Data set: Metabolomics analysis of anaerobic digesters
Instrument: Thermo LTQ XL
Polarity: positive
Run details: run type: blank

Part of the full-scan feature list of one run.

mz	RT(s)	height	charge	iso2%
399.357	424	7.6e3	-	-
153.063	424	7.2e3	-	-
123.091	425	1.7e5	-	-
212.118	425	6.4e3	-	-
463.302	425	5.4e3	-	-
331.340	426	1.2e4	-	-
419.276	426	9.8e3	-	-
130.159	426	2.8e5	-	-
64.015	427	2.3e5	-	-
165.109	427	1.7e5	-	-
326.066	427	1.4e4	-	-
286.099	427	7.7e3	-	-
60.044	428	3.5e5	-	-
302.305	428	9.9e4	1	-
262.201	428	2.3e4	-	-
368.425	428	1.2e4	-	-
79.989	429	2.4e5	-	-
390.357	429	5.1e4	1	-
260.222	429	1.9e4	-	-
286.120	429	1.6e4	-	-
286.105	429	1.4e4	-	-
300.289	429	9.0e3	-	-
167.110	429	8.0e3	-	-
212.118	429	7.7e3	-	-
316.321	429	7.2e3	-	-
130.159	430	3.1e5	-	-
164.106	430	4.7e4	-	-
370.331	430	3.6e4	1	-
59.059	430	1.5e4	-	-
288.117	430	1.1e4	-	-
146.099	430	9.4e3	-	-
468.389	430	5.8e3	-	-
120.966	431	1.3e4	-	-
225.134	431	1.2e4	-	-
310.091	431	6.2e3	-	-
195.087	431	5.6e3	-	-
195.122	431	5.4e3	-	-
372.347	432	3.4e4	1	-
164.106	433	4.7e4	-	-
150.094	433	1.2e4	-	-
217.104	433	8.7e3	-	-
345.170	433	7.5e3	-	-
314.342	434	6.4e3	-	-
312.326	434	5.3e3	-	-
172.152	435	6.9e3	-	-
199.188	435	5.9e3	-	-
114.893	435	5.7e3	-	-
60.044	436	3.6e5	-	-
64.015	436	2.8e5	-	-
268.103	436	1.8e4	-	-
81.988	436	1.5e4	-	-
164.118	437	1.3e4	-	-
193.142	437	5.7e3	-	-
123.091	437	2.5e5	-	-
258.279	438	1.3e4	-	-
344.315	438	1.2e4	-	-
286.310	438	7.0e3	-	-
269.098	438	6.9e3	-	-
214.253	439	6.4e3	-	-
60.044	440	3.5e5	1	-
79.989	440	2.9e5	-	-
64.015	440	2.7e5	-	-
146.094	441	1.0e4	-	-
67.029	441	6.0e3	-	-
325.069	442	8.6e3	-	-
158.012	442	6.8e3	-	-
268.096	443	1.9e4	-	-
230.247	443	1.4e4	-	-
264.216	443	7.9e3	-	-
346.163	443	6.1e3	-	-
112.895	444	1.5e4	-	-
288.253	444	1.4e4	-	-
289.113	444	8.4e3	-	-
266.157	444	8.2e3	-	-
101.073	444	7.5e3	-	-
290.232	444	6.7e3	-	-
165.109	445	2.3e5	-	-
96.921	445	1.2e4	-	-
104.107	445	7.1e3	-	-
217.104	445	6.6e3	-	-
172.152	445	6.4e3	-	-
123.091	446	2.9e5	-	-
88.075	446	1.8e5	-	-
346.331	447	1.1e4	-	-
165.109	447	2.8e5	-	-
118.086	447	9.0e4	-	-
164.106	447	7.1e4	-	-
146.093	447	1.6e4	-	-
609.175	447	1.2e4	-	-
81.044	447	9.7e3	-	-
455.348	448	6.2e3	-	-
97.076	448	5.4e3	-	-
274.237	449	2.8e4	-	-
449.216	450	1.1e4	-	-
286.097	450	8.0e3	-	-
124.087	450	7.6e3	-	-
326.305	450	7.4e3	-	-
553.208	450	6.0e3	-	-
214.084	450	5.8e3	-	-
286.120	451	2.1e4	-	-
